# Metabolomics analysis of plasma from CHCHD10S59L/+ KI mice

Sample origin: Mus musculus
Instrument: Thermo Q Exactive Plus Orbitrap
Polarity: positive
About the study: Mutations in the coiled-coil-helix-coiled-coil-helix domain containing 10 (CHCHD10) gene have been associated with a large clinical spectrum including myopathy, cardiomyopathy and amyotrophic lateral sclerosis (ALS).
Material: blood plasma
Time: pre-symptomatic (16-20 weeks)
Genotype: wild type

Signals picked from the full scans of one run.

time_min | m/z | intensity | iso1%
17.95 | 369.251 | 6.4e5 | -
17.95 | 185.129 | 6.2e5 | 21
17.95 | 276.193 | 6.6e5 | 13
17.96 | 496.341 | 7.5e5 | -
17.96 | 102.056 | 8.0e5 | -
17.96 | 119.090 | 7.1e5 | 8
17.97 | 304.151 | 1.4e6 | 14
17.97 | 371.157 | 7.8e5 | 17
17.98 | 160.061 | 1.8e6 | -
17.99 | 102.056 | 8.0e5 | 6
17.99 | 216.171 | 7.4e5 | 13
17.99 | 260.161 | 1.6e6 | 11
17.99 | 258.146 | 6.9e5 | 16
17.99 | 411.649 | 5.7e5 | 45
18.01 | 170.118 | 2.1e6 | 8
18.01 | 258.111 | 1.4e6 | 10
18.01 | 84.960 | 7.6e5 | -
18.01 | 162.113 | 7.4e5 | -
18.01 | 325.249 | 6.6e5 | 14
18.01 | 291.013 | 5.5e5 | -
18.02 | 104.108 | 2.4e6 | 4
18.02 | 188.129 | 5.7e5 | 11
18.02 | 313.152 | 8.0e5 | 14
18.02 | 120.102 | 5.0e5 | -
18.03 | 271.141 | 1.2e6 | 14
18.03 | 102.056 | 7.3e5 | -
18.04 | 74.097 | 6.1e5 | -
18.06 | 224.129 | 1.4e6 | -
18.07 | 102.056 | 8.0e5 | -
18.07 | 88.040 | 4.7e5 | -
18.07 | 249.109 | 9.3e5 | 11
18.08 | 331.055 | 2.6e6 | 12
18.08 | 285.157 | 1.9e6 | 13
18.09 | 112.076 | 5.8e5 | -
18.10 | 60.045 | 5.8e5 | -
18.11 | 264.620 | 1.0e6 | 21
18.11 | 260.161 | 5.8e5 | 11
18.11 | 132.066 | 7.4e5 | -
18.11 | 88.040 | 4.8e5 | -
18.12 | 191.103 | 1.4e6 | -
18.12 | 257.612 | 7.5e5 | -
18.13 | 297.134 | 7.9e5 | 25
18.15 | 132.066 | 7.6e5 | -
18.16 | 284.126 | 1.1e6 | 25
18.16 | 287.108 | 7.6e5 | -
18.16 | 74.061 | 5.2e5 | -
18.17 | 120.102 | 5.5e5 | -
18.18 | 114.092 | 5.3e5 | -
18.19 | 114.056 | 4.9e5 | -
18.20 | 299.172 | 1.8e6 | 13
18.21 | 102.056 | 6.6e5 | -
18.23 | 205.083 | 1.3e6 | -
18.23 | 114.092 | 5.8e5 | -
18.23 | 387.152 | 1.1e6 | -
18.26 | 151.626 | 1.6e6 | 16
18.26 | 74.061 | 5.3e5 | -
18.29 | 279.687 | 7.1e5 | 36
18.29 | 114.092 | 4.9e5 | -
18.29 | 74.061 | 4.9e5 | -
18.30 | 112.076 | 7.0e5 | -
18.33 | 74.061 | 5.7e5 | -
18.34 | 114.092 | 5.7e5 | -
18.37 | 249.117 | 7.8e5 | 21
18.38 | 113.964 | 2.4e6 | 2
18.38 | 104.108 | 1.6e6 | 5
18.38 | 72.938 | 8.0e5 | -
18.38 | 139.964 | 4.8e5 | -
18.38 | 128.951 | 4.7e5 | -
18.38 | 154.991 | 8.4e5 | -
18.39 | 347.019 | 7.3e5 | 12
18.39 | 74.061 | 5.6e5 | -
18.40 | 242.109 | 5.7e5 | 23
18.43 | 74.061 | 5.6e5 | -
18.45 | 114.056 | 4.7e5 | -
18.47 | 74.061 | 5.7e5 | -
18.48 | 114.092 | 5.7e5 | -
18.49 | 114.056 | 4.9e5 | -
18.53 | 132.066 | 5.9e5 | -
18.60 | 74.061 | 6.0e5 | -
18.62 | 74.061 | 6.1e5 | -
18.62 | 114.056 | 5.1e5 | -
18.68 | 74.061 | 6.0e5 | 5
18.68 | 114.056 | 5.7e5 | -
18.72 | 74.061 | 5.9e5 | -
18.73 | 114.092 | 5.7e5 | -
18.77 | 74.061 | 5.9e5 | -
18.81 | 74.061 | 6.5e5 | 5
18.81 | 114.056 | 6.2e5 | -
18.81 | 114.092 | 5.5e5 | -
18.87 | 74.061 | 6.2e5 | -
18.91 | 74.061 | 6.3e5 | -
18.96 | 74.061 | 6.8e5 | -
